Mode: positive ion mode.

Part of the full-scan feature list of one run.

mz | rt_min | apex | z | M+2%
636.628 | 15.47 | 6.7e1 | - | -
594.582 | 15.47 | 7.0e1 | - | -
536.507 | 15.49 | 9.6e1 | - | -
510.491 | 15.49 | 7.5e1 | - | -
508.476 | 15.49 | 6.7e1 | - | -
578.553 | 15.50 | 9.1e1 | - | -
566.551 | 15.52 | 1.0e2 | - | -
538.524 | 15.53 | 1.0e2 | - | -
574.518 | 15.53 | 6.9e1 | - | -
186.978 | 15.53 | 6.5e1 | - | -
616.568 | 15.55 | 6.5e1 | - | -
799.514 | 15.56 | 1.5e2 | 1 | 19
636.629 | 15.56 | 7.0e1 | - | -
574.531 | 15.58 | 6.6e1 | 1 | -
564.544 | 15.61 | 9.8e1 | - | -
620.595 | 15.62 | 7.9e1 | 1 | -
522.493 | 15.62 | 7.5e1 | - | -
618.584 | 15.63 | 8.0e1 | - | -
608.593 | 15.63 | 7.4e1 | - | -
548.505 | 15.64 | 9.9e1 | - | -
560.506 | 15.64 | 6.8e1 | - | -
550.523 | 15.65 | 1.0e2 | - | -
540.539 | 15.67 | 8.7e1 | - | -
526.523 | 15.68 | 6.5e1 | - | -
564.536 | 15.69 | 1.3e2 | - | -
562.523 | 15.69 | 9.8e1 | - | -
338.335 | 15.69 | 2.5e2 | 1 | -
384.343 | 15.69 | 8.5e1 | - | -
548.507 | 15.69 | 8.1e1 | - | -
406.321 | 15.70 | 3.9e2 | - | -
140.990 | 15.70 | 7.0e1 | - | -
634.610 | 15.71 | 8.9e1 | - | -
604.569 | 15.71 | 8.7e1 | - | -
594.576 | 15.73 | 9.4e1 | - | -
622.615 | 15.73 | 8.5e1 | - | -
592.568 | 15.75 | 1.1e2 | - | -
620.604 | 15.75 | 8.6e1 | - | -
536.511 | 15.76 | 7.9e1 | - | -
636.624 | 15.77 | 6.7e1 | - | -
618.574 | 15.78 | 7.1e1 | - | -
582.581 | 15.79 | 7.0e1 | 1 | -
143.957 | 15.80 | 9.0e1 | - | -
648.630 | 15.80 | 7.1e1 | - | -
578.552 | 15.80 | 1.3e2 | - | -
606.580 | 15.80 | 9.2e1 | - | -
526.524 | 15.80 | 7.5e1 | - | -
608.593 | 15.81 | 8.5e1 | - | -
338.340 | 15.81 | 8.3e1 | - | -
588.539 | 15.81 | 7.1e1 | - | -
646.606 | 15.82 | 6.9e1 | - | -
592.563 | 15.83 | 1.2e2 | - | -
580.569 | 15.83 | 1.1e2 | 1 | -
524.506 | 15.83 | 8.9e1 | 1 | -
616.564 | 15.83 | 7.8e1 | - | -
610.611 | 15.83 | 6.8e1 | - | -
634.623 | 15.84 | 7.7e1 | - | -
937.567 | 15.85 | 8.0e2 | 1 | 20
932.605 | 15.85 | 1.1e2 | - | -
616.574 | 15.85 | 6.8e1 | - | -
576.537 | 15.86 | 1.0e2 | - | -
602.553 | 15.86 | 7.9e1 | - | -
593.569 | 15.86 | 7.4e1 | - | -
933.620 | 15.86 | 7.0e1 | - | -
508.475 | 15.86 | 6.8e1 | - | -
662.639 | 15.86 | 6.7e1 | - | -
566.554 | 15.87 | 1.3e2 | - | -
564.538 | 15.87 | 1.1e2 | - | -
590.553 | 15.87 | 1.1e2 | - | -
618.583 | 15.88 | 8.4e1 | - | -
144.980 | 15.88 | 8.0e1 | - | -
646.614 | 15.88 | 6.5e1 | - | -
550.519 | 15.91 | 1.1e2 | - | -
550.525 | 15.91 | 1.1e2 | - | -
620.596 | 15.91 | 8.9e1 | - | -
582.584 | 15.91 | 8.5e1 | - | -
510.492 | 15.91 | 7.2e1 | - | -
538.520 | 15.92 | 1.1e2 | - | -
554.551 | 15.92 | 9.7e1 | - | -
536.507 | 15.92 | 9.6e1 | - | -
568.564 | 15.92 | 9.5e1 | - | -
552.533 | 15.93 | 1.1e2 | - | -
622.615 | 15.93 | 9.1e1 | - | -
632.596 | 15.93 | 7.8e1 | 1 | -
139.987 | 15.94 | 8.3e1 | - | -
540.539 | 15.94 | 8.2e1 | 1 | -
594.582 | 15.95 | 1.1e2 | - | -
534.490 | 15.96 | 7.1e1 | - | -
588.543 | 15.96 | 6.8e1 | - | -
522.490 | 15.96 | 6.6e1 | - | -
184.983 | 15.97 | 7.8e1 | - | -
548.512 | 15.97 | 7.7e1 | - | -
596.596 | 15.97 | 7.1e1 | - | -
284.288 | 15.97 | 1.1e2 | - | -
604.568 | 15.97 | 1.1e2 | - | -
574.520 | 15.97 | 6.9e1 | - | -
604.565 | 15.99 | 9.2e1 | - | -
510.488 | 15.99 | 7.1e1 | - | -
552.538 | 16.00 | 1.0e2 | 1 | -
580.568 | 16.01 | 1.2e2 | - | -
606.577 | 16.01 | 1.1e2 | - | -
646.609 | 16.01 | 6.7e1 | - | -
636.631 | 16.02 | 7.6e1 | - | -
512.507 | 16.02 | 7.0e1 | - | -
632.594 | 16.04 | 7.9e1 | - | -
610.609 | 16.04 | 7.7e1 | - | -
310.303 | 16.05 | 5.2e2 | 1 | 4
550.521 | 16.07 | 9.5e1 | - | -
562.518 | 16.08 | 9.5e1 | - | -
616.568 | 16.08 | 7.8e1 | - | -
646.619 | 16.08 | 7.1e1 | 1 | -
550.527 | 16.08 | 9.2e1 | - | -
582.583 | 16.08 | 8.5e1 | - | -
590.555 | 16.09 | 9.1e1 | - | -
568.568 | 16.10 | 1.0e2 | - | -
634.612 | 16.10 | 8.9e1 | - | -
596.592 | 16.10 | 6.7e1 | - | -
620.603 | 16.11 | 9.3e1 | 1 | -
576.544 | 16.11 | 8.4e1 | - | -
588.535 | 16.13 | 7.2e1 | - | -
536.504 | 16.13 | 6.6e1 | - | -
548.508 | 16.14 | 7.0e1 | - | -
578.554 | 16.15 | 1.1e2 | - | -
632.603 | 16.15 | 8.1e1 | - | -
618.582 | 16.18 | 9.8e1 | - | -
576.534 | 16.18 | 9.2e1 | 1 | -
406.326 | 16.18 | 7.7e1 | - | -
582.581 | 16.19 | 8.7e1 | - | -
582.589 | 16.20 | 7.5e1 | - | -
336.317 | 16.21 | 1.3e2 | - | -
566.557 | 16.21 | 1.1e2 | - | -
620.594 | 16.21 | 1.0e2 | - | -
592.569 | 16.22 | 1.2e2 | - | -
536.508 | 16.23 | 8.0e1 | - | -
610.614 | 16.23 | 6.9e1 | - | -
548.501 | 16.24 | 6.7e1 | - | -
620.602 | 16.24 | 8.4e1 | - | -
562.521 | 16.25 | 8.0e1 | - | -
602.555 | 16.25 | 7.0e1 | - | -
594.582 | 16.26 | 1.1e2 | - | -
590.557 | 16.26 | 8.9e1 | - | -
596.601 | 16.28 | 7.9e1 | - | -
568.563 | 16.29 | 8.6e1 | 1 | -
636.638 | 16.30 | 7.7e1 | - | -
622.618 | 16.30 | 7.9e1 | - | -
576.531 | 16.33 | 8.1e1 | - | -
634.613 | 16.34 | 8.3e1 | - | -
607.278 | 16.34 | 6.9e1 | - | -
608.598 | 16.35 | 9.8e1 | - | -
226.948 | 16.35 | 9.2e1 | - | -
562.525 | 16.35 | 7.9e1 | - | -
620.604 | 16.36 | 9.2e1 | - | -
618.581 | 16.37 | 8.2e1 | - | -
576.544 | 16.39 | 7.2e1 | - | -
636.631 | 16.40 | 7.3e1 | - | -
606.582 | 16.41 | 1.1e2 | - | -
618.591 | 16.42 | 8.1e1 | - | -
568.563 | 16.42 | 7.9e1 | - | -
566.558 | 16.43 | 9.8e1 | - | -
562.518 | 16.43 | 6.7e1 | - | -
606.589 | 16.45 | 9.2e1 | - | -
596.593 | 16.46 | 7.2e1 | - | -
632.599 | 16.49 | 7.4e1 | - | -
646.612 | 16.49 | 6.7e1 | 1 | -
397.318 | 16.50 | 8.9e1 | - | -
568.572 | 16.50 | 7.4e1 | - | -
590.551 | 16.51 | 8.7e1 | - | -
636.625 | 16.51 | 7.4e1 | - | -
566.551 | 16.52 | 9.7e1 | - | -
564.529 | 16.52 | 8.3e1 | 1 | -
158.960 | 16.55 | 7.8e1 | - | -
620.595 | 16.57 | 8.9e1 | - | -
608.604 | 16.57 | 8.5e1 | - | -
648.627 | 16.57 | 6.6e1 | - | -
265.958 | 16.57 | 6.5e1 | - | -
101.068 | 16.60 | 1.3e2 | - | -
592.568 | 16.61 | 9.6e1 | - | -
568.563 | 16.61 | 8.5e1 | - | -
538.521 | 16.63 | 7.6e1 | - | -
562.525 | 16.64 | 6.7e1 | - | -
413.256 | 16.68 | 1.2e3 | 1 | -
391.278 | 16.68 | 2.2e2 | 1 | -
803.527 | 16.68 | 2.2e2 | - | -
594.584 | 16.68 | 9.6e1 | - | -
149.019 | 16.68 | 7.5e1 | - | -
610.171 | 16.69 | 8.0e1 | - | -
596.602 | 16.70 | 7.2e1 | - | -
783.564 | 16.71 | 6.7e1 | - | -
393.288 | 16.72 | 3.6e2 | 1 | -
608.595 | 16.73 | 1.0e2 | - | -
552.531 | 16.75 | 8.9e1 | - | -
430.907 | 16.76 | 8.3e1 | - | -
550.528 | 16.76 | 6.6e1 | - | -
648.634 | 16.78 | 6.9e1 | - | -
568.572 | 16.81 | 7.3e1 | - | -
576.530 | 16.82 | 6.8e1 | - | -
157.080 | 16.82 | 6.5e1 | - | -
594.578 | 16.84 | 9.4e1 | - | -
620.602 | 16.84 | 9.0e1 | - | -
554.548 | 16.84 | 6.8e1 | - | -
552.540 | 16.84 | 8.2e1 | - | -
